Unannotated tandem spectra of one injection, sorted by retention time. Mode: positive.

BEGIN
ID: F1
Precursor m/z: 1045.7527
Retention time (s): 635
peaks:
(87.044, 23)
(99.078, 19)
(331.219, 25)
(389.246, 23)
(447.286, 25)
(561.354, 20)
(563.375, 34)
(621.425, 22)
(796.559, 26)
(797.569, 22)
(803.891, 24)
(853.563, 22)
(969.665, 24)
(1024.700, 37)
(1042.755, 27)
(1044.191, 31)
(1044.238, 39)
(1045.757, 100)
END

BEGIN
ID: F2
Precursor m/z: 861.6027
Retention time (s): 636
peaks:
(496.329, 7)
(505.326, 5)
(612.419, 5)
(670.471, 5)
(795.558, 6)
(802.884, 9)
(803.226, 17)
(803.566, 6)
(803.883, 5)
(804.230, 7)
(853.586, 6)
(854.600, 7)
(857.668, 39)
(858.672, 35)
(859.278, 14)
(859.618, 33)
(859.949, 25)
(861.600, 100)
END

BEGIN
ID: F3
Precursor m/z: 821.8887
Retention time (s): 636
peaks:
(87.044, 13)
(226.955, 6)
(345.121, 5)
(400.314, 7)
(736.501, 5)
(797.547, 7)
(802.893, 37)
(803.227, 23)
(803.565, 13)
(803.897, 12)
(804.245, 6)
(806.852, 6)
(818.585, 16)
(818.722, 5)
(819.573, 14)
(819.910, 21)
(820.238, 28)
(821.888, 100)
END

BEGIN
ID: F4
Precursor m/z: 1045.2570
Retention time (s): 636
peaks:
(81.032, 12)
(87.044, 14)
(117.089, 14)
(175.131, 16)
(226.955, 15)
(389.254, 14)
(447.292, 13)
(563.381, 17)
(679.463, 12)
(738.518, 14)
(795.535, 14)
(796.553, 15)
(853.596, 15)
(854.580, 14)
(911.652, 15)
(1042.784, 14)
(1043.295, 14)
(1045.249, 100)
END

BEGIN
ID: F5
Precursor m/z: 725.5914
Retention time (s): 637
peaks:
(87.045, 5)
(337.106, 5)
(685.374, 2)
(685.437, 26)
(686.435, 12)
(687.439, 2)
(705.476, 2)
(706.155, 16)
(706.486, 15)
(706.821, 4)
(707.497, 3)
(722.516, 3)
(723.166, 5)
(723.501, 6)
(723.571, 6)
(723.639, 2)
(723.829, 5)
(725.592, 100)
END

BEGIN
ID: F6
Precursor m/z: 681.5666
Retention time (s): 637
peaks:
(337.104, 62)
(338.110, 13)
(339.112, 5)
(365.136, 100)
(366.138, 27)
(367.151, 5)
(615.493, 6)
(678.408, 7)
(678.510, 4)
(679.469, 5)
(681.559, 25)
END

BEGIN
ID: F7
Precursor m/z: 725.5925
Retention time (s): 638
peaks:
(87.043, 3)
(117.088, 2)
(200.119, 2)
(284.267, 2)
(287.187, 2)
(337.117, 2)
(685.434, 20)
(686.444, 9)
(706.153, 11)
(706.489, 5)
(706.824, 4)
(707.148, 2)
(722.509, 2)
(723.158, 3)
(723.501, 5)
(723.567, 4)
(723.838, 5)
(725.591, 100)
END

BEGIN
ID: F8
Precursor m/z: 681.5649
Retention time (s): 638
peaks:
(337.105, 41)
(338.108, 11)
(365.136, 100)
(366.140, 24)
(615.499, 7)
(678.417, 11)
(681.568, 36)
END

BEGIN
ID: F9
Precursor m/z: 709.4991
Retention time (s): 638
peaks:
(365.136, 15)
(641.510, 14)
(642.515, 6)
(706.150, 88)
(706.487, 100)
(706.820, 75)
(707.154, 35)
(707.489, 13)
(707.825, 4)
END

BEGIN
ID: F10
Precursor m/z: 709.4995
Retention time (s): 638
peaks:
(365.137, 13)
(366.140, 5)
(641.511, 24)
(642.513, 9)
(706.150, 82)
(706.484, 100)
(706.819, 68)
(707.154, 37)
(707.489, 13)
(707.819, 4)
END

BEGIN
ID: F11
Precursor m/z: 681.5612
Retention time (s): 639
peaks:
(337.104, 53)
(338.109, 11)
(365.135, 100)
(366.140, 19)
(367.144, 4)
(615.492, 4)
(678.406, 11)
(679.453, 4)
(681.563, 67)
END

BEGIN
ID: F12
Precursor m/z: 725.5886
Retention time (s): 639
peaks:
(87.043, 7)
(283.263, 2)
(284.261, 2)
(487.318, 3)
(685.433, 21)
(686.439, 11)
(704.466, 2)
(706.148, 8)
(706.484, 7)
(706.821, 4)
(707.151, 3)
(722.448, 2)
(723.161, 8)
(723.493, 4)
(723.561, 3)
(723.620, 2)
(723.834, 4)
(725.590, 100)
END

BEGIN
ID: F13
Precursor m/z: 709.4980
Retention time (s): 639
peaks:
(365.135, 19)
(641.511, 30)
(642.516, 12)
(706.149, 84)
(706.485, 100)
(706.819, 70)
(707.152, 31)
(707.490, 15)
(707.571, 4)
(707.820, 3)
END

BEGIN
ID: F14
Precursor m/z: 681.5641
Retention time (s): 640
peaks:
(337.106, 42)
(338.106, 8)
(365.135, 100)
(366.139, 16)
(678.411, 8)
(679.562, 3)
(681.561, 60)
END

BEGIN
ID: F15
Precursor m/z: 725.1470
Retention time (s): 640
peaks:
(87.044, 15)
(200.122, 8)
(203.126, 6)
(233.174, 6)
(258.162, 9)
(283.261, 8)
(284.264, 8)
(685.437, 24)
(686.445, 22)
(706.152, 13)
(706.481, 24)
(706.815, 11)
(721.461, 7)
(722.517, 8)
(722.559, 7)
(723.165, 24)
(723.503, 28)
(725.149, 100)
END

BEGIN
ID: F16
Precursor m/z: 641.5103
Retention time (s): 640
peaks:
(87.043, 15)
(99.080, 11)
(175.135, 8)
(195.148, 8)
(200.120, 13)
(233.177, 11)
(283.267, 10)
(307.705, 11)
(337.087, 8)
(338.112, 9)
(391.748, 9)
(438.704, 9)
(496.841, 9)
(611.871, 7)
(634.297, 9)
(638.435, 17)
(639.460, 9)
(641.509, 100)
END

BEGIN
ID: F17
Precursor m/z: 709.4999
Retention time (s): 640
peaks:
(365.136, 20)
(366.140, 3)
(641.515, 24)
(642.513, 10)
(705.807, 5)
(706.153, 88)
(706.487, 100)
(706.821, 71)
(707.158, 33)
(707.492, 18)
(707.589, 5)
(707.821, 4)
END

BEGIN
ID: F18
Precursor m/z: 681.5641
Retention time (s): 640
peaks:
(264.174, 3)
(337.105, 50)
(338.111, 13)
(365.138, 100)
(366.141, 23)
(367.144, 4)
(663.451, 4)
(678.417, 4)
(681.565, 63)
END

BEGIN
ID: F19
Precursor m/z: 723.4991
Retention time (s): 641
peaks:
(81.032, 18)
(87.042, 48)
(117.087, 16)
(175.135, 15)
(255.156, 22)
(266.837, 16)
(283.260, 37)
(284.264, 25)
(685.438, 100)
(686.446, 32)
(706.142, 27)
(709.822, 20)
(719.595, 17)
(720.632, 20)
(721.510, 49)
(721.618, 20)
(721.849, 19)
(723.505, 54)
END

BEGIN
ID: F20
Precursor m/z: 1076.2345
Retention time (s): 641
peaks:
(86.891, 4)
(87.044, 7)
(158.962, 3)
(203.129, 5)
(313.210, 3)
(368.178, 3)
(673.351, 3)
(965.153, 4)
(1047.735, 4)
(1052.736, 3)
(1053.210, 7)
(1053.708, 4)
(1073.140, 5)
(1073.248, 23)
(1073.737, 7)
(1073.780, 10)
(1074.270, 19)
(1076.229, 100)
END

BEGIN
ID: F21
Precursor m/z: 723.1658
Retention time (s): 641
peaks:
(87.044, 59)
(117.094, 31)
(203.129, 14)
(257.163, 19)
(283.264, 59)
(685.440, 73)
(686.449, 37)
(706.146, 14)
(719.489, 25)
(719.598, 43)
(719.854, 18)
(720.472, 15)
(720.512, 16)
(720.637, 64)
(721.489, 23)
(721.527, 28)
(721.642, 23)
(723.163, 100)
END

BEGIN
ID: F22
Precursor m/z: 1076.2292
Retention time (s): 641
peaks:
(87.042, 3)
(117.090, 3)
(200.121, 3)
(337.105, 3)
(445.284, 4)
(763.502, 3)
(782.713, 3)
(1047.745, 6)
(1048.238, 8)
(1053.218, 7)
(1053.730, 3)
(1071.796, 5)
(1073.018, 3)
(1073.239, 14)
(1073.360, 4)
(1073.768, 16)
(1074.260, 14)
(1076.230, 100)
END

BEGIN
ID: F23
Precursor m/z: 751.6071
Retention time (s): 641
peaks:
(81.031, 4)
(87.043, 6)
(101.091, 3)
(311.285, 3)
(476.125, 4)
(725.134, 7)
(725.825, 8)
(726.157, 4)
(747.504, 6)
(748.180, 9)
(748.488, 13)
(748.521, 12)
(748.838, 4)
(749.018, 4)
(749.502, 11)
(749.599, 8)
(749.848, 8)
(751.609, 100)
END

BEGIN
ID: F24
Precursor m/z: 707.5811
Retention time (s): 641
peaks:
(215.148, 13)
(247.831, 11)
(365.137, 100)
(366.140, 28)
(438.293, 9)
(505.340, 12)
(525.354, 13)
(554.878, 10)
(621.420, 11)
(641.515, 43)
(642.511, 14)
(679.477, 12)
(704.499, 16)
(704.826, 16)
(705.170, 24)
(705.477, 25)
(705.811, 22)
(707.578, 43)
END

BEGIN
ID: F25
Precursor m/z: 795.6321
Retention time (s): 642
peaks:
(117.091, 10)
(157.106, 8)
(233.176, 10)
(286.858, 7)
(313.205, 8)
(325.219, 10)
(409.271, 9)
(447.291, 10)
(525.355, 11)
(525.866, 7)
(563.379, 7)
(611.404, 6)
(612.921, 7)
(641.432, 7)
(737.503, 7)
(792.536, 7)
(793.495, 55)
(795.630, 100)
END

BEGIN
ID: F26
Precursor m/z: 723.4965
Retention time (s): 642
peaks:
(81.031, 36)
(87.043, 38)
(117.088, 15)
(200.123, 21)
(229.143, 18)
(258.165, 15)
(283.264, 47)
(287.192, 12)
(394.241, 11)
(663.460, 11)
(685.438, 59)
(686.441, 21)
(687.461, 12)
(720.614, 19)
(721.510, 40)
(721.579, 15)
(721.640, 25)
(723.500, 100)
END

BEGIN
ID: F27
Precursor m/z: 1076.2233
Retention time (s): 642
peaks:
(87.044, 20)
(158.961, 4)
(503.316, 4)
(739.006, 4)
(989.347, 3)
(989.656, 4)
(1047.199, 3)
(1047.735, 4)
(1048.749, 5)
(1052.717, 9)
(1053.234, 4)
(1054.218, 4)
(1073.248, 19)
(1073.741, 23)
(1074.156, 5)
(1074.249, 23)
(1074.615, 5)
(1076.233, 100)
END

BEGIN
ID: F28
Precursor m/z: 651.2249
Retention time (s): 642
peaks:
(337.105, 100)
(338.111, 20)
(339.111, 4)
(647.438, 5)
(648.111, 3)
(648.436, 7)
END

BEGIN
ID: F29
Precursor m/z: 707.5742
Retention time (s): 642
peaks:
(99.080, 18)
(233.177, 13)
(247.833, 13)
(267.179, 14)
(365.136, 100)
(366.139, 37)
(389.254, 11)
(409.271, 15)
(496.331, 14)
(641.509, 46)
(642.513, 16)
(704.493, 18)
(704.840, 24)
(704.981, 12)
(705.172, 14)
(705.476, 36)
(705.814, 18)
(707.581, 70)
END

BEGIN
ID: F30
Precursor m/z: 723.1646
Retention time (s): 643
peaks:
(81.033, 18)
(87.045, 47)
(117.091, 15)
(229.141, 29)
(257.166, 12)
(283.265, 47)
(284.264, 12)
(337.102, 13)
(431.288, 14)
(467.305, 12)
(685.436, 70)
(686.443, 18)
(720.630, 40)
(721.505, 35)
(721.643, 34)
(723.157, 100)
END

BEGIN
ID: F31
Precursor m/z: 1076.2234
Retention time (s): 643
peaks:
(87.045, 8)
(145.087, 2)
(203.134, 7)
(313.194, 3)
(319.225, 2)
(454.982, 3)
(545.367, 4)
(1047.698, 3)
(1047.754, 4)
(1048.724, 2)
(1052.721, 7)
(1053.216, 5)
(1053.735, 2)
(1057.734, 2)
(1073.261, 16)
(1073.752, 19)
(1074.251, 14)
(1076.224, 100)
END

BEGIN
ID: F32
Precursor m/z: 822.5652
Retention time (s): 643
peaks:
(87.043, 12)
(115.078, 13)
(603.434, 6)
(689.446, 6)
(759.893, 6)
(802.885, 26)
(803.222, 13)
(803.557, 19)
(803.885, 8)
(818.487, 5)
(819.543, 6)
(819.587, 12)
(819.901, 35)
(820.128, 8)
(820.227, 25)
(820.566, 26)
(820.905, 15)
(822.564, 100)
END

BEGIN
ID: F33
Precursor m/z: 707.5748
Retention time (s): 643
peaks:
(117.091, 8)
(157.121, 7)
(215.144, 8)
(247.833, 11)
(325.218, 9)
(365.135, 100)
(366.142, 18)
(467.306, 7)
(505.336, 7)
(641.515, 24)
(642.513, 10)
(679.467, 10)
(704.480, 14)
(704.828, 20)
(705.168, 14)
(705.472, 25)
(705.799, 22)
(707.579, 56)
END

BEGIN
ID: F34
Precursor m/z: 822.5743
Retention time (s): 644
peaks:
(115.074, 8)
(117.090, 8)
(175.134, 7)
(244.167, 7)
(554.373, 6)
(802.889, 22)
(803.199, 9)
(803.556, 6)
(803.906, 11)
(806.216, 6)
(806.886, 7)
(819.902, 39)
(820.236, 49)
(820.549, 16)
(820.589, 27)
(820.914, 27)
(821.062, 14)
(822.566, 100)
END

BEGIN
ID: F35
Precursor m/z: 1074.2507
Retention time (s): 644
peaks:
(87.045, 100)
(88.051, 14)
(115.076, 14)
(227.242, 14)
(342.754, 20)
(533.339, 20)
(707.463, 22)
(881.597, 17)
(939.612, 16)
(1020.693, 16)
(1023.695, 18)
(1052.719, 55)
(1053.221, 28)
(1053.722, 22)
(1070.416, 14)
(1070.760, 22)
(1071.756, 15)
(1074.263, 96)
END

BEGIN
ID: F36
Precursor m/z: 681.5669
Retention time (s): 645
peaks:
(337.104, 49)
(338.110, 14)
(365.137, 100)
(366.141, 24)
(678.413, 6)
(679.510, 4)
(681.564, 73)
END

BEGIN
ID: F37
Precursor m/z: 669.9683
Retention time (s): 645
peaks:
(87.041, 26)
(101.071, 35)
(187.139, 25)
(233.080, 40)
(337.105, 42)
(365.140, 23)
(629.450, 50)
(651.948, 37)
(663.781, 32)
(666.457, 24)
(667.121, 32)
(667.440, 100)
(667.560, 57)
(667.642, 29)
(667.787, 77)
(667.956, 33)
(668.110, 23)
(668.465, 31)
END

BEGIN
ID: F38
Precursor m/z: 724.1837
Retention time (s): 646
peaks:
(81.031, 34)
(87.043, 71)
(117.090, 34)
(175.134, 27)
(186.121, 31)
(215.143, 28)
(233.173, 31)
(247.829, 24)
(283.262, 47)
(325.215, 28)
(685.435, 100)
(686.438, 60)
(720.492, 26)
(720.633, 40)
(721.498, 36)
(721.638, 43)
(722.170, 33)
(722.514, 40)
END

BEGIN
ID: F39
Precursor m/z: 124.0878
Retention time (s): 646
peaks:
(83.060, 11)
(92.929, 2)
(101.956, 2)
(124.086, 100)
END

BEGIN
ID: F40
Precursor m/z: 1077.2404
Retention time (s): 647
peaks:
(87.045, 7)
(117.089, 8)
(175.141, 4)
(203.132, 4)
(899.919, 4)
(1029.717, 4)
(1052.743, 4)
(1053.219, 4)
(1053.707, 5)
(1073.254, 12)
(1073.738, 11)
(1073.818, 4)
(1074.273, 13)
(1074.751, 7)
(1075.281, 5)
(1075.576, 5)
(1075.720, 89)
(1077.241, 100)
END

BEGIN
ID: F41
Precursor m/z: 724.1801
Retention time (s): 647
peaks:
(81.031, 23)
(87.043, 53)
(117.092, 51)
(200.123, 25)
(203.123, 26)
(233.172, 37)
(244.163, 23)
(267.176, 25)
(283.264, 41)
(305.873, 30)
(447.291, 28)
(505.327, 22)
(685.434, 92)
(686.439, 47)
(721.502, 38)
(721.611, 23)
(722.542, 24)
(724.172, 100)
END

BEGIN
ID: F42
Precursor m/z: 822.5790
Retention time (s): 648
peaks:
(87.041, 18)
(305.879, 24)
(313.203, 14)
(496.332, 17)
(626.426, 14)
(685.454, 23)
(688.621, 16)
(802.892, 44)
(803.232, 26)
(803.897, 22)
(818.577, 17)
(819.901, 84)
(819.960, 19)
(820.166, 23)
(820.237, 63)
(820.551, 100)
(820.910, 49)
(821.059, 31)
END

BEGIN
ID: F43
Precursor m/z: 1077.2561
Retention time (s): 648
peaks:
(87.045, 4)
(175.138, 3)
(416.973, 3)
(563.377, 5)
(679.452, 3)
(726.181, 5)
(1032.126, 4)
(1052.710, 5)
(1053.233, 4)
(1053.727, 3)
(1071.713, 3)
(1073.224, 8)
(1073.752, 14)
(1074.260, 16)
(1074.776, 14)
(1075.279, 8)
(1075.721, 71)
(1077.244, 100)
END

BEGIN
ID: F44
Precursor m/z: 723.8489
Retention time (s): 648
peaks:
(81.030, 16)
(87.044, 47)
(117.092, 39)
(175.133, 18)
(186.124, 21)
(200.121, 16)
(283.265, 25)
(305.872, 25)
(331.232, 22)
(447.291, 19)
(467.308, 20)
(496.331, 24)
(525.358, 16)
(563.377, 18)
(685.443, 100)
(686.457, 24)
(720.633, 19)
(723.841, 54)
END

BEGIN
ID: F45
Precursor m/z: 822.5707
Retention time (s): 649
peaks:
(87.045, 8)
(283.262, 4)
(337.106, 4)
(380.277, 4)
(496.334, 6)
(612.414, 4)
(621.411, 5)
(795.525, 4)
(802.890, 6)
(803.221, 10)
(803.885, 5)
(818.920, 5)
(819.524, 5)
(819.910, 17)
(820.232, 14)
(820.569, 20)
(820.897, 14)
(822.567, 100)
END

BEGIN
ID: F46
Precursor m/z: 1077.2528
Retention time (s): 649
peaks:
(87.045, 10)
(337.106, 5)
(406.287, 3)
(477.867, 4)
(1028.712, 4)
(1052.761, 4)
(1053.221, 4)
(1073.115, 4)
(1073.246, 14)
(1073.748, 15)
(1074.253, 7)
(1074.305, 6)
(1074.783, 7)
(1075.190, 5)
(1075.296, 5)
(1075.630, 5)
(1075.726, 59)
(1077.251, 100)
END

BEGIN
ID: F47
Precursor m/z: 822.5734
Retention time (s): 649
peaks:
(87.042, 7)
(117.090, 7)
(175.134, 8)
(354.233, 6)
(383.267, 12)
(447.292, 9)
(467.314, 6)
(549.235, 6)
(714.001, 6)
(787.526, 7)
(803.228, 19)
(819.914, 14)
(820.244, 24)
(820.580, 24)
(820.708, 6)
(820.912, 34)
(821.053, 13)
(822.571, 100)
END

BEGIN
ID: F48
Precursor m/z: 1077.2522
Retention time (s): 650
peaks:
(87.042, 6)
(337.103, 3)
(505.321, 3)
(621.431, 3)
(725.853, 3)
(747.777, 3)
(1052.719, 4)
(1053.239, 3)
(1053.704, 4)
(1054.732, 3)
(1073.234, 6)
(1073.751, 5)
(1074.172, 3)
(1074.263, 11)
(1074.773, 11)
(1075.272, 3)
(1075.727, 50)
(1077.249, 100)
END

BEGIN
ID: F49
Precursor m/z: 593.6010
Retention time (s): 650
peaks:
(131.079, 7)
(158.965, 5)
(198.222, 4)
(279.121, 5)
(298.998, 4)
(309.320, 8)
(310.310, 100)
(311.314, 29)
(327.339, 12)
(328.340, 7)
(359.227, 5)
(449.008, 4)
(550.993, 5)
(571.835, 4)
(590.060, 5)
(590.559, 6)
(591.430, 6)
(593.605, 55)
END

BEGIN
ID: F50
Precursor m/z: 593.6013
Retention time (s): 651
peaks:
(80.949, 5)
(226.952, 5)
(309.116, 5)
(309.323, 9)
(310.313, 100)
(311.319, 13)
(312.323, 5)
(327.342, 27)
(328.342, 7)
(337.103, 8)
(391.089, 7)
(426.925, 5)
(452.248, 5)
(527.006, 6)
(590.733, 6)
(591.063, 5)
(591.348, 6)
(593.604, 89)
END

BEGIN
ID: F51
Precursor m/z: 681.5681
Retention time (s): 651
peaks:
(337.105, 48)
(338.112, 11)
(365.138, 100)
(366.139, 21)
(367.145, 4)
(678.415, 5)
(681.567, 85)
END

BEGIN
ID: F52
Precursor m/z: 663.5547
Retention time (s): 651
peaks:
(87.042, 6)
(117.086, 7)
(233.171, 6)
(264.267, 8)
(283.153, 7)
(311.286, 9)
(321.112, 8)
(336.324, 6)
(337.105, 10)
(339.124, 7)
(495.283, 6)
(525.358, 7)
(598.977, 7)
(661.405, 9)
(661.452, 25)
(661.505, 11)
(661.801, 7)
(663.562, 100)
END

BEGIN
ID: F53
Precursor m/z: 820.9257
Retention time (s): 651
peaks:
(175.133, 52)
(186.122, 76)
(305.828, 48)
(503.323, 50)
(505.341, 100)
(554.377, 64)
(685.456, 55)
(687.100, 48)
(688.623, 50)
(725.824, 49)
(737.520, 98)
(798.063, 61)
(803.364, 55)
(817.941, 55)
(818.074, 56)
(818.255, 57)
(818.587, 79)
(818.926, 51)
END

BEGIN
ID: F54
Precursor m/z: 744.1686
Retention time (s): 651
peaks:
(87.045, 13)
(203.131, 12)
(261.173, 12)
(337.110, 13)
(676.588, 81)
(677.598, 19)
(723.748, 13)
(725.146, 21)
(725.500, 74)
(725.827, 56)
(726.177, 40)
(726.498, 13)
(740.508, 14)
(740.613, 17)
(741.539, 13)
(741.617, 20)
(742.526, 32)
(744.158, 100)
END

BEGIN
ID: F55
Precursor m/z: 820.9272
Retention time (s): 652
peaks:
(81.068, 36)
(175.134, 31)
(337.106, 35)
(338.108, 30)
(438.304, 32)
(525.360, 29)
(554.877, 29)
(583.413, 28)
(615.582, 39)
(621.425, 37)
(641.439, 40)
(802.861, 28)
(803.220, 36)
(806.221, 30)
(816.567, 31)
(816.895, 26)
(818.591, 43)
(820.918, 100)
END

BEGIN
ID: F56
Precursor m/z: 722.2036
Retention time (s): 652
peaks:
(87.045, 52)
(117.090, 92)
(175.133, 77)
(186.123, 68)
(215.147, 53)
(233.175, 63)
(283.262, 71)
(286.859, 77)
(325.225, 65)
(344.901, 61)
(389.252, 52)
(438.295, 88)
(447.292, 91)
(496.336, 63)
(505.335, 100)
(525.353, 68)
(554.375, 55)
(563.380, 69)
END

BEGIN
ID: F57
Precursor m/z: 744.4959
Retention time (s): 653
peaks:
(87.045, 17)
(117.091, 10)
(309.283, 8)
(365.129, 7)
(443.290, 10)
(677.608, 13)
(725.419, 8)
(725.514, 48)
(725.844, 38)
(726.167, 38)
(726.502, 17)
(739.617, 8)
(741.484, 9)
(741.554, 9)
(741.879, 8)
(742.500, 27)
(742.858, 15)
(744.499, 100)
END

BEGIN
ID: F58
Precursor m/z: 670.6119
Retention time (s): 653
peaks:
(87.042, 25)
(163.001, 8)
(226.947, 15)
(227.158, 8)
(287.192, 8)
(293.212, 9)
(365.140, 23)
(366.135, 14)
(396.937, 8)
(605.401, 7)
(615.574, 9)
(648.030, 11)
(667.446, 22)
(667.634, 11)
(667.789, 22)
(667.948, 11)
(668.373, 9)
(670.608, 100)
END

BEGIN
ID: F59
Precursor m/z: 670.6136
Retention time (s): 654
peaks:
(87.042, 20)
(99.086, 10)
(195.147, 11)
(226.945, 9)
(233.178, 9)
(311.299, 9)
(312.307, 10)
(325.195, 9)
(365.147, 14)
(366.133, 11)
(649.786, 10)
(667.115, 14)
(667.443, 35)
(667.793, 21)
(667.979, 9)
(668.443, 15)
(668.794, 9)
(670.618, 100)
END

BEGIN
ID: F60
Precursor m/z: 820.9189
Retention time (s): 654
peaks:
(99.081, 36)
(117.091, 53)
(159.140, 33)
(215.150, 35)
(233.179, 27)
(255.156, 26)
(363.928, 26)
(467.311, 61)
(496.331, 47)
(505.325, 27)
(555.384, 37)
(563.379, 28)
(641.433, 29)
(679.460, 45)
(814.905, 33)
(817.543, 29)
(818.086, 41)
(820.913, 100)
END

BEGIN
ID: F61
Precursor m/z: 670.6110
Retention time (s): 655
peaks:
(81.031, 8)
(87.044, 9)
(229.136, 5)
(230.039, 5)
(254.176, 6)
(283.256, 4)
(409.780, 5)
(499.347, 5)
(512.679, 5)
(646.923, 5)
(652.156, 5)
(652.440, 5)
(667.113, 6)
(667.454, 24)
(667.795, 24)
(668.106, 6)
(668.450, 16)
(670.608, 100)
END

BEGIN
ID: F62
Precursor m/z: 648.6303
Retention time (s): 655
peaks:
(99.081, 3)
(264.269, 29)
(265.273, 10)
(282.278, 6)
(337.105, 100)
(338.106, 13)
(438.304, 3)
(630.618, 20)
(631.615, 8)
(646.936, 5)
END

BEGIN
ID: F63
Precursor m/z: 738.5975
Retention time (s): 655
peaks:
(87.045, 14)
(90.976, 9)
(115.075, 11)
(233.174, 10)
(261.169, 13)
(337.106, 14)
(476.293, 11)
(615.582, 12)
(670.609, 100)
(671.616, 63)
(689.451, 22)
(690.458, 13)
(734.838, 26)
(735.447, 66)
(735.837, 25)
(736.184, 9)
(736.457, 34)
(736.512, 28)
END

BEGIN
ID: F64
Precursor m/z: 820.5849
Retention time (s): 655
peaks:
(115.074, 17)
(117.089, 19)
(295.857, 15)
(409.272, 15)
(447.287, 19)
(467.807, 24)
(496.332, 16)
(496.844, 15)
(554.877, 19)
(563.382, 17)
(583.402, 16)
(685.427, 15)
(737.513, 14)
(795.553, 26)
(816.557, 26)
(817.074, 14)
(817.626, 15)
(820.581, 100)
END

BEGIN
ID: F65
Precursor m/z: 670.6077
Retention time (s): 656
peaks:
(81.029, 5)
(87.043, 9)
(117.087, 5)
(159.141, 5)
(186.129, 8)
(247.162, 6)
(351.235, 6)
(365.136, 6)
(506.676, 6)
(584.732, 5)
(666.766, 13)
(667.110, 6)
(667.459, 27)
(667.793, 12)
(668.135, 5)
(668.463, 6)
(668.641, 7)
(670.609, 100)
END

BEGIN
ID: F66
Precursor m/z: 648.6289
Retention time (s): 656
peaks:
(252.267, 4)
(264.268, 24)
(265.272, 6)
(282.290, 3)
(337.104, 100)
(338.110, 11)
(630.617, 12)
(631.618, 7)
(646.433, 4)
(646.926, 4)
END

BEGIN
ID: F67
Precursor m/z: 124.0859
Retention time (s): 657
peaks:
(83.065, 2)
(124.086, 100)
END

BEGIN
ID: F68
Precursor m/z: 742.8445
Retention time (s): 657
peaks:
(81.030, 14)
(87.043, 37)
(200.120, 31)
(203.124, 21)
(215.148, 14)
(342.204, 19)
(531.324, 15)
(670.601, 19)
(671.614, 68)
(672.634, 17)
(725.488, 23)
(725.824, 30)
(739.514, 18)
(739.603, 63)
(740.532, 20)
(740.633, 25)
(741.188, 39)
(742.842, 100)
END

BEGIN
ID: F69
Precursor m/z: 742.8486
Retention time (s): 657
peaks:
(81.030, 31)
(87.045, 53)
(203.130, 40)
(233.174, 29)
(316.209, 24)
(337.104, 21)
(365.135, 21)
(671.618, 100)
(672.589, 26)
(718.484, 23)
(725.504, 32)
(725.833, 32)
(739.003, 26)
(739.608, 76)
(740.519, 22)
(740.605, 29)
(741.195, 42)
(742.850, 92)
END

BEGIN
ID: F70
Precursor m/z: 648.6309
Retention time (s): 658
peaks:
(252.269, 3)
(264.268, 31)
(265.267, 5)
(282.283, 6)
(337.106, 100)
(338.109, 17)
(365.135, 3)
(630.621, 16)
(631.629, 7)
(646.436, 3)
(646.930, 3)
END

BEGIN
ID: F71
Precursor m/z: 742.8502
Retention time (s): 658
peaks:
(87.044, 55)
(145.085, 26)
(200.125, 17)
(309.283, 16)
(337.110, 21)
(401.237, 16)
(475.286, 20)
(671.624, 55)
(672.616, 14)
(725.837, 32)
(726.495, 14)
(739.025, 37)
(739.510, 15)
(739.610, 22)
(740.610, 22)
(740.867, 53)
(741.184, 26)
(742.843, 100)
END

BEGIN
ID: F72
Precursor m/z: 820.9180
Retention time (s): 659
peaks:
(87.044, 24)
(117.090, 17)
(175.132, 34)
(226.951, 18)
(233.178, 16)
(409.779, 16)
(438.286, 16)
(467.309, 31)
(496.326, 24)
(525.350, 26)
(583.397, 16)
(796.538, 16)
(817.201, 22)
(817.547, 23)
(818.595, 18)
(819.227, 16)
(819.258, 19)
(820.915, 100)
END

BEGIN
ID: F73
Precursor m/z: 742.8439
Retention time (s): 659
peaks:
(87.043, 78)
(99.080, 13)
(229.133, 20)
(371.233, 17)
(452.295, 15)
(516.343, 18)
(671.610, 45)
(672.620, 25)
(720.145, 15)
(725.527, 28)
(725.811, 17)
(725.849, 18)
(739.488, 14)
(739.607, 35)
(740.171, 19)
(740.872, 25)
(741.192, 26)
(742.842, 100)
END

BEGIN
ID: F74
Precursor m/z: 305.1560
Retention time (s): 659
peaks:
(90.976, 2)
(91.054, 3)
(177.117, 3)
(212.239, 2)
(227.077, 2)
(281.181, 2)
(303.131, 4)
(303.251, 2)
(305.157, 100)
END

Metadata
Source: Homo sapiens
MS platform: maXis
Study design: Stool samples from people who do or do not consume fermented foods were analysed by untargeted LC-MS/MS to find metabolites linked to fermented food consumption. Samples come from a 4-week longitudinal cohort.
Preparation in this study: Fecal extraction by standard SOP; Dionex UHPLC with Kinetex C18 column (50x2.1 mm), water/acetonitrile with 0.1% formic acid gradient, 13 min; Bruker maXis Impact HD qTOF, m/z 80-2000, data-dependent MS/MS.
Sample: material: feces
Project: Danone fermentation study
Accession: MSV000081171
